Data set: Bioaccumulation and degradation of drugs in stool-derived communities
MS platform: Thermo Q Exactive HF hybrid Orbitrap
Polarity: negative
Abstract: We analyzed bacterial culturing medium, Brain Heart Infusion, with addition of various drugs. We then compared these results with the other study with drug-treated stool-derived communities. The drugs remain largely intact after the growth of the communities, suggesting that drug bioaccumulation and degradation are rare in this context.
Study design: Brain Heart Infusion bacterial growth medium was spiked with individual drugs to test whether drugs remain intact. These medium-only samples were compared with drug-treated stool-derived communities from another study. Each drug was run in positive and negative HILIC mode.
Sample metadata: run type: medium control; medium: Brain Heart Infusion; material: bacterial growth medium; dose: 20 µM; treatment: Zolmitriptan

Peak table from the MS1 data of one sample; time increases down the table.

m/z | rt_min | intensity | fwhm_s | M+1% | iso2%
119.057 | 2.48 | 3.5e5 | 4 | - | -
88.039 | 2.48 | 3.4e5 | 2 | - | -
371.230 | 2.48 | 3.1e5 | 4 | - | -
444.246 | 2.48 | 2.9e5 | 2 | - | -
224.067 | 2.48 | 2.6e5 | 2 | - | -
333.131 | 2.48 | 2.6e5 | 3 | - | -
409.246 | 2.48 | 2.6e5 | 4 | - | -
118.923 | 2.48 | 2.4e5 | 2 | - | -
657.327 | 2.48 | 2.4e5 | 3 | 40 | -
170.045 | 2.48 | 2.3e5 | 4 | - | -
260.104 | 2.48 | 2.2e5 | 2 | - | -
141.066 | 2.48 | 1.6e5 | 2 | - | -
355.199 | 2.48 | 1.3e5 | 2 | - | -
129.018 | 2.48 | 1.3e5 | 7 | - | -
116.920 | 2.49 | 9.2e5 | 2 | - | -
129.936 | 2.49 | 7.7e5 | 3 | - | -
131.034 | 2.49 | 6.4e5 | 6 | - | -
187.022 | 2.49 | 4.5e5 | 3 | - | -
179.099 | 2.49 | 3.1e5 | 2 | - | -
252.099 | 2.49 | 2.7e5 | 2 | - | -
181.060 | 2.49 | 2.5e5 | 2 | - | -
174.926 | 2.49 | 2.2e5 | 3 | - | -
85.029 | 2.49 | 1.6e5 | 5 | - | -
162.048 | 2.49 | 1.5e5 | 6 | - | -
99.925 | 2.50 | 6.7e5 | 3 | - | -
266.088 | 2.50 | 2.1e5 | 3 | - | -
261.979 | 2.50 | 2.1e5 | 3 | - | -
100.951 | 2.50 | 1.6e5 | 4 | - | -
113.988 | 2.50 | 1.1e6 | 2 | - | -
113.925 | 2.50 | 5.2e5 | 6 | - | -
145.923 | 2.50 | 5.1e5 | 8 | - | -
326.125 | 2.50 | 2.3e5 | 4 | - | -
281.112 | 2.50 | 2.1e5 | 3 | - | -
725.375 | 2.50 | 1.9e5 | 2 | 135 | -
100.914 | 2.50 | 1.8e5 | 5 | - | -
724.874 | 2.51 | 1.4e6 | 3 | 18 | -
792.861 | 2.51 | 1.1e6 | 3 | 17 | -
690.880 | 2.51 | 6.8e5 | 3 | - | -
758.867 | 2.51 | 6.4e5 | 3 | - | -
860.849 | 2.51 | 5.9e5 | 3 | - | -
826.855 | 2.51 | 3.5e5 | 3 | - | -
337.099 | 2.51 | 2.8e5 | 4 | - | -
622.892 | 2.51 | 2.6e5 | 3 | - | -
894.843 | 2.51 | 2.6e5 | 2 | - | -
289.081 | 2.51 | 2.5e5 | 3 | - | -
403.035 | 2.51 | 2.1e5 | 2 | - | -
133.923 | 2.51 | 2.1e5 | 5 | - | -
827.357 | 2.51 | 1.7e5 | 2 | - | -
691.381 | 2.51 | 1.5e5 | 2 | - | -
861.349 | 2.51 | 1.5e5 | 3 | - | -
759.369 | 2.51 | 1.3e5 | 3 | - | -
248.054 | 2.52 | 1.3e6 | 2 | 10 | -
267.060 | 2.52 | 8.6e5 | 2 | - | -
316.042 | 2.52 | 8.2e5 | 2 | 16 | -
269.112 | 2.52 | 5.6e5 | 5 | 14 | -
335.048 | 2.52 | 3.9e5 | 2 | - | -
384.029 | 2.52 | 3.4e5 | 2 | - | -
452.017 | 2.52 | 3.1e5 | 2 | - | -
523.253 | 2.52 | 2.5e5 | 3 | - | -
405.087 | 2.52 | 1.4e5 | 3 | - | -
357.068 | 2.52 | 1.4e5 | 1 | - | -
112.648 | 2.52 | 1.3e5 | 5 | - | -
655.980 | 2.52 | 1.2e5 | 2 | - | -
62.241 | 2.52 | 1.2e5 | 3 | - | -
184.059 | 2.52 | 4.1e5 | 2 | - | -
102.956 | 2.52 | 2.7e5 | 4 | - | -
84.990 | 2.52 | 1.9e5 | 5 | - | -
520.004 | 2.52 | 1.3e5 | 2 | - | -
212.115 | 2.52 | 1.2e5 | 3 | - | -
228.049 | 2.53 | 2.0e5 | 3 | - | -
522.915 | 2.53 | 1.5e5 | 3 | - | -
391.071 | 2.54 | 2.6e5 | 2 | - | -
367.110 | 2.54 | 2.0e5 | 3 | - | -
353.095 | 2.54 | 1.5e5 | 2 | - | -
160.061 | 2.54 | 1.2e6 | 4 | - | -
101.933 | 2.54 | 9.3e5 | 5 | - | -
473.208 | 2.54 | 6.4e5 | 4 | 23 | -
299.123 | 2.54 | 6.3e5 | 2 | - | -
323.084 | 2.54 | 6.0e5 | 2 | - | -
98.938 | 2.54 | 4.5e5 | 8 | - | -
272.162 | 2.54 | 3.5e5 | 3 | - | -
117.918 | 2.54 | 3.1e5 | 4 | - | -
495.190 | 2.54 | 2.7e5 | 2 | - | -
360.128 | 2.54 | 2.4e5 | 3 | - | -
102.931 | 2.54 | 2.2e5 | 3 | - | -
215.997 | 2.54 | 2.2e5 | 4 | - | -
543.169 | 2.54 | 2.2e5 | 2 | - | -
156.077 | 2.54 | 2.1e5 | 2 | - | -
297.070 | 2.54 | 1.9e5 | 3 | - | -
287.068 | 2.54 | 1.8e5 | 2 | - | -
475.182 | 2.55 | 4.9e5 | 3 | - | -
535.960 | 2.55 | 4.5e5 | 2 | - | -
603.948 | 2.55 | 4.0e5 | 2 | - | -
223.083 | 2.55 | 4.0e5 | 4 | - | -
285.107 | 2.55 | 3.7e5 | 6 | - | -
739.923 | 2.55 | 3.1e5 | 1 | - | -
142.928 | 2.55 | 2.8e5 | 5 | - | -
671.936 | 2.55 | 2.8e5 | 2 | - | -
129.936 | 2.55 | 2.2e5 | 3 | - | -
553.231 | 2.55 | 1.8e5 | 3 | - | -
296.135 | 2.55 | 1.3e5 | 3 | - | -
399.985 | 2.56 | 1.1e6 | 3 | - | -
467.973 | 2.56 | 6.1e5 | 2 | 12 | -
201.981 | 2.56 | 4.0e5 | 2 | - | -
227.077 | 2.56 | 1.1e6 | 2 | 9 | -
415.035 | 2.56 | 5.0e5 | 2 | - | -
483.023 | 2.56 | 4.0e5 | 2 | - | -
551.010 | 2.56 | 2.4e5 | 2 | - | -
427.184 | 2.56 | 1.2e5 | 2 | - | -
506.237 | 2.57 | 1.3e6 | 3 | 29 | -
219.081 | 2.57 | 1.2e6 | 3 | - | -
124.007 | 2.57 | 1.1e6 | 2 | - | -
284.162 | 2.57 | 8.6e5 | 3 | - | -
381.188 | 2.57 | 8.3e5 | 2 | - | -
131.034 | 2.57 | 8.0e5 | 4 | - | -
356.146 | 2.57 | 6.0e5 | 3 | - | -
499.205 | 2.57 | 5.5e5 | 3 | - | -
399.144 | 2.57 | 4.4e5 | 2 | - | -
358.199 | 2.57 | 4.0e5 | 3 | - | -
569.258 | 2.57 | 3.2e5 | 2 | - | -
370.162 | 2.57 | 3.1e5 | 4 | - | -
305.018 | 2.57 | 3.1e5 | 3 | - | -
171.041 | 2.57 | 2.9e5 | 3 | - | -
512.273 | 2.57 | 2.3e5 | 3 | - | -
209.066 | 2.57 | 2.2e5 | 2 | - | -
626.316 | 2.57 | 2.1e5 | 1 | - | -
342.131 | 2.57 | 1.9e5 | 2 | - | -
326.135 | 2.57 | 1.7e5 | 3 | - | -
299.098 | 2.58 | 1.4e6 | 2 | - | -
338.109 | 2.58 | 1.2e6 | 1 | - | -
77.024 | 2.58 | 1.2e6 | 2 | - | -
77.026 | 2.58 | 1.1e6 | 2 | - | -
411.199 | 2.58 | 1.0e6 | 2 | - | -
129.032 | 2.58 | 8.9e5 | 2 | - | -
347.047 | 2.58 | 7.7e5 | 2 | - | -
132.029 | 2.58 | 7.4e5 | 2 | - | -
173.056 | 2.58 | 7.2e5 | 2 | - | -
602.284 | 2.58 | 7.1e5 | 3 | 38 | -
170.045 | 2.58 | 6.4e5 | 2 | - | -
185.056 | 2.58 | 6.4e5 | 2 | - | -
127.628 | 2.58 | 5.1e5 | 2 | - | -
128.442 | 2.58 | 4.8e5 | 2 | - | -
242.078 | 2.58 | 4.4e5 | 3 | - | -
201.051 | 2.58 | 4.0e5 | 3 | - | -
202.108 | 2.58 | 3.8e5 | 3 | - | -
316.188 | 2.58 | 3.5e5 | 5 | - | -
443.179 | 2.58 | 3.5e5 | 2 | - | -
369.214 | 2.58 | 3.1e5 | 2 | - | -
341.183 | 2.58 | 2.6e5 | 5 | - | -
340.125 | 2.58 | 2.5e5 | 2 | - | -
142.050 | 2.58 | 2.2e5 | 3 | - | -
233.155 | 2.58 | 1.9e5 | 6 | - | -
184.072 | 2.58 | 1.7e5 | 2 | - | -
251.104 | 2.59 | 1.4e6 | 2 | 12 | -
385.210 | 2.59 | 1.2e6 | 2 | 14 | -
216.051 | 2.59 | 1.2e6 | 2 | - | -
346.162 | 2.59 | 1.1e6 | 2 | - | -
278.981 | 2.59 | 1.0e6 | 1 | - | -
217.030 | 2.59 | 9.7e5 | 2 | - | -
249.091 | 2.59 | 9.4e5 | 3 | - | -
188.056 | 2.59 | 9.3e5 | 2 | - | -
144.029 | 2.59 | 7.4e5 | 2 | - | -
193.071 | 2.59 | 5.2e5 | 2 | - | -
176.056 | 2.59 | 4.8e5 | 2 | - | -
371.266 | 2.59 | 4.2e5 | 2 | - | -
117.928 | 2.59 | 4.1e5 | 2 | - | -
262.093 | 2.59 | 3.6e5 | 2 | - | -
357.215 | 2.59 | 3.4e5 | 1 | - | -
324.094 | 2.59 | 3.1e5 | 1 | - | -
167.020 | 2.59 | 3.1e5 | 2 | - | -
204.051 | 2.59 | 2.9e5 | 6 | - | -
126.019 | 2.59 | 2.8e5 | 2 | - | -
247.093 | 2.59 | 2.6e5 | 2 | - | -
393.188 | 2.59 | 2.5e5 | 4 | - | -
115.039 | 2.59 | 2.3e5 | 4 | - | -
352.150 | 2.59 | 2.2e5 | 5 | - | -
218.067 | 2.59 | 2.2e5 | 2 | - | -
158.045 | 2.59 | 2.1e5 | 2 | - | -
72.992 | 2.59 | 1.8e5 | 4 | - | -
373.209 | 2.59 | 1.8e5 | 2 | - | -
122.024 | 2.59 | 1.3e5 | 4 | - | -
175.024 | 2.59 | 1.5e6 | 1 | - | -
328.115 | 2.59 | 1.4e6 | 2 | - | -
354.131 | 2.59 | 1.4e6 | 2 | - | -
583.310 | 2.59 | 1.3e6 | 2 | - | -
293.114 | 2.59 | 1.2e6 | 2 | - | -
85.028 | 2.59 | 1.1e6 | 3 | - | -
129.018 | 2.59 | 1.1e6 | 4 | - | -
115.003 | 2.59 | 8.7e5 | 2 | - | -
279.099 | 2.59 | 8.5e5 | 2 | - | -
190.279 | 2.59 | 8.3e5 | 3 | - | -
191.763 | 2.59 | 8.3e5 | 3 | - | -
470.189 | 2.59 | 7.9e5 | 2 | - | -
205.035 | 2.59 | 7.2e5 | 1 | - | -
232.932 | 2.59 | 4.2e5 | 1 | - | -
264.110 | 2.59 | 4.1e5 | 3 | - | -
250.094 | 2.59 | 4.0e5 | 5 | - | -
246.062 | 2.59 | 3.8e5 | 1 | - | -
114.055 | 2.59 | 3.0e5 | 6 | - | -
325.065 | 2.59 | 2.5e5 | 2 | - | -
